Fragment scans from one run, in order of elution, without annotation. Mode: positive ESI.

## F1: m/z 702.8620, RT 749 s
ABUNDANT (above 20% of base peak): 226.951 / 430.912
LESS ABUNDANT (5-20%): 225.049 / 225.063 / 226.055 / 227.052 / 227.952 / 247.038 / 306.893 / 362.928 / 430.959 / 431.022 / 431.927 / 498.906

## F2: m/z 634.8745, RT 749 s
ABUNDANT (above 20% of base peak): 225.057 / 226.951 / 362.927 / 430.917
LESS ABUNDANT (5-20%): 227.009 / 227.057 / 294.939 / 358.906 / 361.029 / 362.865 / 431.922 / 498.824 / 498.920 / 518.983

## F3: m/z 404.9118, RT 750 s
ABUNDANT (above 20% of base peak): 195.127 / 200.953 / 357.045
LESS ABUNDANT (5-20%): 200.977 / 217.027 / 225.051 / 245.122 / 245.971 / 267.931 / 272.955 / 275.890 / 339.033 / 348.883 / 381.028

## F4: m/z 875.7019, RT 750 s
ABUNDANT (above 20% of base peak): 226.951 / 362.924 / 875.709
LESS ABUNDANT (5-20%): 242.929 / 284.954 / 288.926 / 294.931 / 389.907 / 404.918 / 420.882 / 498.900 / 574.498 / 595.470 / 664.900

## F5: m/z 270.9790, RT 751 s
ABUNDANT (above 20% of base peak): 204.956 / 209.040 / 209.183 / 213.192 / 214.919 / 219.102 / 225.055 / 231.036
LESS ABUNDANT (5-20%): 203.032 / 209.897 / 215.107 / 226.051 / 241.949 / 256.268

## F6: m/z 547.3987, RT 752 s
ABUNDANT (above 20% of base peak): 305.139 / 323.145
LESS ABUNDANT (5-20%): 198.957 / 226.952 / 226.970 / 242.928 / 272.946 / 286.938 / 306.141 / 342.870 / 362.921 / 479.241 / 481.211 / 489.808

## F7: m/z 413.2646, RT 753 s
ABUNDANT (above 20% of base peak): 220.930 / 226.951 / 250.979 / 345.073 / 377.214
LESS ABUNDANT (5-20%): 217.975 / 274.951 / 275.904 / 278.974 / 306.861 / 372.156 / 377.384 / 389.680 / 395.364

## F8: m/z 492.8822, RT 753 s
ABUNDANT (above 20% of base peak): 220.935 / 226.950 / 226.958 / 288.923
LESS ABUNDANT (5-20%): 218.917 / 218.930 / 225.052 / 283.179 / 327.020 / 347.909 / 356.912 / 362.936 / 423.000 / 466.004

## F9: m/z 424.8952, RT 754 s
ABUNDANT (above 20% of base peak): 245.118 / 288.919
LESS ABUNDANT (5-20%): 203.070 / 220.934 / 226.957 / 239.150 / 245.162 / 246.124 / 247.119 / 263.130
LOW ABUNDANCE (below 5%): 218.923 / 245.157 / 343.896 / 355.005

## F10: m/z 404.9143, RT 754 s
ABUNDANT (above 20% of base peak): 200.952 / 225.054 / 226.943 / 267.102 / 377.955
LESS ABUNDANT (5-20%): 195.132 / 222.144 / 242.962 / 268.101 / 272.154 / 293.930 / 307.038 / 320.687 / 357.195

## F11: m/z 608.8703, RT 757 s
ABUNDANT (above 20% of base peak): 200.953 / 226.952 / 336.925 / 404.927
LESS ABUNDANT (5-20%): 225.048 / 226.050 / 247.034 / 267.094 / 267.103 / 272.966 / 336.942 / 362.924 / 369.001 / 472.902

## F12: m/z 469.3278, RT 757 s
ABUNDANT (above 20% of base peak): 200.949 / 226.950 / 245.119 / 246.120 / 283.174 / 294.919 / 469.329
LESS ABUNDANT (5-20%): 225.049 / 246.105 / 262.921 / 267.100 / 284.176 / 352.955 / 426.802

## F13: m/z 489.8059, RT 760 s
ABUNDANT (above 20% of base peak): 216.923 / 218.922 / 226.949 / 288.922 / 420.882 / 439.060
LESS ABUNDANT (5-20%): 225.056 / 227.953 / 249.121 / 304.952 / 322.959 / 345.002 / 354.902 / 395.013

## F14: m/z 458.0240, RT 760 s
ABUNDANT (above 20% of base peak): 198.956 / 200.951 / 226.951 / 275.889 / 362.934 / 456.319
LESS ABUNDANT (5-20%): 204.989 / 220.009 / 223.012 / 228.896 / 249.832 / 256.964 / 441.317 / 456.250

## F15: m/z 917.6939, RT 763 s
ABUNDANT (above 20% of base peak): 226.950 / 917.697
LESS ABUNDANT (5-20%): 198.956 / 217.095 / 227.954 / 242.925 / 309.275 / 352.898 / 362.920 / 424.895 / 430.908 / 438.910 / 498.905 / 884.832

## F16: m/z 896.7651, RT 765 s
ABUNDANT (above 20% of base peak): 226.952 / 263.237 / 599.502 / 600.504 / 896.776
LESS ABUNDANT (5-20%): 264.240 / 601.514
LOW ABUNDANCE (below 5%): 245.222 / 288.921 / 337.281 / 362.924 / 600.573 / 879.737 / 880.740

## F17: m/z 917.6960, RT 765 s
ABUNDANT (above 20% of base peak): 226.953 / 917.699
LESS ABUNDANT (5-20%): 200.952 / 242.926 / 362.921 / 430.912 / 498.903
LOW ABUNDANCE (below 5%): 198.958 / 216.921 / 225.054 / 256.966 / 288.919 / 294.941 / 306.887

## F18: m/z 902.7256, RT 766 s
ABUNDANT (above 20% of base peak): 621.486 / 902.731
LESS ABUNDANT (5-20%): 226.949 / 599.503 / 600.501 / 601.514 / 622.489
LOW ABUNDANCE (below 5%): 200.950 / 200.953 / 263.238 / 362.920 / 362.928 / 566.885 / 899.790

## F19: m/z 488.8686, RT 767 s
ABUNDANT (above 20% of base peak): 200.950 / 216.923 / 225.049 / 226.952 / 288.921
LESS ABUNDANT (5-20%): 218.919 / 226.979 / 237.143 / 242.935 / 294.946 / 324.974 / 352.904 / 362.920 / 422.877

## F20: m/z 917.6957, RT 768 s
ABUNDANT (above 20% of base peak): 917.701
LESS ABUNDANT (5-20%): 226.949
LOW ABUNDANCE (below 5%): 198.958 / 225.053 / 226.970 / 242.926 / 288.923 / 309.282 / 310.881 / 336.930 / 362.924 / 430.923 / 544.031 / 549.315

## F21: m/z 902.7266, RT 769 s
ABUNDANT (above 20% of base peak): 621.487 / 902.731
LESS ABUNDANT (5-20%): 599.503 / 600.509 / 601.508 / 622.495
LOW ABUNDANCE (below 5%): 226.950 / 263.238 / 303.228 / 599.541 / 602.509 / 623.475 / 898.772 / 899.783

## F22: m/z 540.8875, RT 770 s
ABUNDANT (above 20% of base peak): 200.953 / 225.051 / 226.952 / 336.927
LESS ABUNDANT (5-20%): 258.977 / 267.100 / 268.945 / 270.980 / 288.921 / 304.966 / 327.195 / 327.209 / 379.026 / 404.913

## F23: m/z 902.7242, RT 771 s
ABUNDANT (above 20% of base peak): 599.502 / 621.485 / 902.732
LESS ABUNDANT (5-20%): 600.508 / 601.512 / 622.489
LOW ABUNDANCE (below 5%): 226.951 / 263.235 / 303.230 / 602.505 / 602.523 / 623.494 / 898.775 / 899.781

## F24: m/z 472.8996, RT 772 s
ABUNDANT (above 20% of base peak): 200.952 / 226.955 / 336.926 / 379.024
LESS ABUNDANT (5-20%): 200.978 / 225.050 / 242.925 / 267.098 / 271.013 / 275.895 / 294.919 / 336.948 / 382.875 / 407.020

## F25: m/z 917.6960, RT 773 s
ABUNDANT (above 20% of base peak): 917.701
LOW ABUNDANCE (below 5%): 198.958 / 226.952 / 242.930 / 256.961 / 256.981 / 362.926 / 453.188

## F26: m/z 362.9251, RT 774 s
ABUNDANT (above 20% of base peak): 225.054 / 226.953
LESS ABUNDANT (5-20%): 203.053 / 208.905 / 218.878 / 226.064 / 229.014 / 233.154 / 233.867 / 245.134 / 249.936 / 311.890 / 312.873 / 333.966

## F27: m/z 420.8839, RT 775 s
ABUNDANT (above 20% of base peak): 216.923 / 216.936 / 218.916 / 223.129 / 225.055 / 226.954 / 282.893 / 327.013 / 419.247
LESS ABUNDANT (5-20%): 201.113 / 225.043 / 254.973 / 355.011 / 419.335

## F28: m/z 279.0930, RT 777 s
ABUNDANT (above 20% of base peak): 279.094
LESS ABUNDANT (5-20%): 201.049 / 205.013 / 219.057
LOW ABUNDANCE (below 5%): 201.037 / 202.054 / 203.072 / 206.082 / 220.180 / 228.111 / 235.168 / 250.173 / 251.034 / 277.034

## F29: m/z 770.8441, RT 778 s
ABUNDANT (above 20% of base peak): 226.951 / 430.912 / 498.903
LESS ABUNDANT (5-20%): 200.952 / 216.923 / 225.051 / 226.980 / 242.927 / 294.937 / 361.022 / 362.929 / 566.890 / 634.875 / 654.923

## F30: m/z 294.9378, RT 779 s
ABUNDANT (above 20% of base peak): 203.073 / 225.055 / 226.951 / 226.965
LESS ABUNDANT (5-20%): 217.040 / 226.980 / 227.010 / 233.236 / 236.165 / 242.106 / 246.182 / 247.948 / 279.122 / 293.114
